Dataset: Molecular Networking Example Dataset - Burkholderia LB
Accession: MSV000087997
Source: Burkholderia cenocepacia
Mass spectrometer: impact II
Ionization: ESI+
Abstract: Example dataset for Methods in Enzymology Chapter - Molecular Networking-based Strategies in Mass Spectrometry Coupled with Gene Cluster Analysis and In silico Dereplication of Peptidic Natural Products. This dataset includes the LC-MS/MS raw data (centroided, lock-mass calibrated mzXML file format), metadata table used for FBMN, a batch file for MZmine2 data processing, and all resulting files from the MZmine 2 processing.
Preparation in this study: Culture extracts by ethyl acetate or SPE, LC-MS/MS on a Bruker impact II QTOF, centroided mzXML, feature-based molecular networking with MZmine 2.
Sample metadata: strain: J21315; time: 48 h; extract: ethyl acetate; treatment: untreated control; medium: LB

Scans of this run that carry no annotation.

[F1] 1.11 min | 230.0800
{70.064|9; 125.071|28; 181.098|100; 230.081|17}

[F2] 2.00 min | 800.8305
{280.098|100; 283.107|13; 410.155|10; 540.212|25; 605.191|4}

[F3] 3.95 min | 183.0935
{115.055|19; 168.070|5; 183.093|100}

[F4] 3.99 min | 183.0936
{115.055|22; 142.066|5; 160.054|5; 183.093|100}

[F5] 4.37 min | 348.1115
{96.054|9; 139.086|70; 348.112|100}

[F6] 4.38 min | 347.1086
{96.056|2; 139.085|14; 347.108|100}

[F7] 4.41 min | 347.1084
{96.055|3; 139.086|13; 347.108|100}

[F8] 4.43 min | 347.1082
{96.055|2; 139.085|14; 196.095|4; 347.108|100}

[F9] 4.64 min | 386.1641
{120.082|8; 160.053|3; 264.104|100; 283.078|21}

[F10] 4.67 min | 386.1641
{120.082|6; 151.049|3; 264.104|100; 283.077|19}

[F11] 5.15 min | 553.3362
{70.065|13; 126.056|5; 155.119|5; 200.142|20; 229.157|60; 326.209|100}

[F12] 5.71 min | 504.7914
{70.065|21; 101.072|4; 133.062|5; 197.129|3; 213.089|9; 226.121|16; 230.115|100; 325.187|4; 339.204|8; 468.247|6; 504.788|4}

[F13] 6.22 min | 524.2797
{70.065|23; 171.151|27; 199.146|27; 245.115|4; 376.685|3; 425.210|100; 524.277|22}

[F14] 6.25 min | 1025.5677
{70.065|2; 199.146|4; 245.115|9; 342.182|11; 355.164|4; 373.174|3; 455.265|11; 583.324|19; 827.426|29; 1025.563|100}

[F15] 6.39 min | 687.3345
{70.065|19; 167.083|7; 185.093|5; 212.104|19; 229.157|100; 440.251|23; 534.221|9; 687.330|64}

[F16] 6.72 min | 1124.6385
{199.146|4; 342.183|7; 344.183|11; 454.231|3; 455.267|9; 472.241|5; 583.325|24; 781.461|15; 926.496|40; 1124.633|100}

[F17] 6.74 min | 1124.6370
{199.146|3; 247.131|2; 342.183|7; 344.184|10; 454.230|3; 455.267|8; 472.241|4; 583.325|20; 653.401|3; 781.461|11; 926.497|30; 1124.634|100}

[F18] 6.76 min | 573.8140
{70.065|43; 171.151|40; 199.146|33; 217.134|6; 426.215|6; 474.744|100; 573.811|83}

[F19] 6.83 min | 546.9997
{184.998|4; 231.994|29; 274.004|100; 276.000|11}

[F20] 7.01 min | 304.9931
{180.990|3; 195.007|9; 211.003|4; 223.001|24; 225.017|12; 240.958|9; 242.973|14; 255.981|29; 274.946|20; 276.942|3; 289.970|18; 304.992|100}

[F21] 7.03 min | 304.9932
{195.007|9; 211.000|5; 223.001|23; 225.017|10; 240.959|10; 242.971|12; 256.989|31; 274.945|21; 304.992|100}

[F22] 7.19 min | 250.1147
{69.070|3; 134.047|47; 165.025|13; 182.051|100; 250.114|72}

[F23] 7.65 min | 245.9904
{70.064|4; 120.082|9; 185.952|10; 213.947|82; 215.943|19; 228.971|41; 243.994|100; 245.990|24}

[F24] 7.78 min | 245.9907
{70.065|3; 120.081|7; 166.987|11; 195.990|88; 228.970|27; 243.993|100; 245.990|20}

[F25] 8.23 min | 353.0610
{116.050|5; 144.046|100; 189.998|28; 236.003|64; 353.061|78}

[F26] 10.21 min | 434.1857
{119.086|100; 124.991|9; 135.081|28; 144.027|15; 166.040|14; 185.014|10; 300.113|25; 367.149|30; 415.212|13; 434.186|21}

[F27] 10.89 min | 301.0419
{211.014|21; 223.014|49; 241.978|77; 257.001|100; 288.974|12}

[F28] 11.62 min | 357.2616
{74.060|3; 95.085|4; 296.296|84; 357.262|100}

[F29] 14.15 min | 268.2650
{83.085|17; 95.086|11; 97.101|13; 114.092|11; 135.117|5; 233.228|19; 268.265|100}

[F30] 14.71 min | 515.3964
{71.084|4; 85.101|6; 112.028|29; 131.003|14; 231.144|36; 295.196|20; 313.206|13; 350.258|100; 387.244|17; 515.396|40}

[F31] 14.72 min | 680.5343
{115.088|1; 231.144|7; 350.259|39; 353.267|100; 359.263|1; 387.243|1; 515.395|18}

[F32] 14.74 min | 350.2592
{71.085|7; 95.085|8; 112.029|17; 131.002|51; 223.050|13; 295.196|31; 313.207|24; 350.259|100}

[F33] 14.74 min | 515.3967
{71.085|3; 95.086|5; 112.029|26; 131.002|13; 223.051|27; 231.145|40; 240.150|9; 295.197|18; 313.207|15; 350.259|100; 387.244|17; 515.396|39}

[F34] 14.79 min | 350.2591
{131.002|41; 231.144|15; 295.195|29; 350.259|100}

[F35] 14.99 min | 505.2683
{74.060|2; 124.113|27; 136.053|100; 138.051|16; 505.267|37}

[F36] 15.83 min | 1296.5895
{637.306|5; 659.287|100; 660.291|36; 975.441|4; 977.937|14; 1293.588|12; 1294.089|9; 1294.588|7; 1296.588|42}

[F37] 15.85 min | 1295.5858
{637.305|9; 659.286|100; 660.290|34; 974.937|4; 977.935|14; 1293.585|16; 1294.085|8; 1295.583|47}

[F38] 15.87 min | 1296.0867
{637.305|7; 659.287|100; 660.290|36; 677.299|2; 975.456|3; 977.935|16; 1293.593|8; 1294.097|5}

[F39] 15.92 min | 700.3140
{81.070|3; 95.086|5; 109.102|3; 121.102|2; 239.238|3; 294.281|3; 325.275|2; 563.504|44; 659.287|100}

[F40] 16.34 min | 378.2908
{131.003|45; 223.051|16; 323.227|29; 341.239|25; 378.290|100}
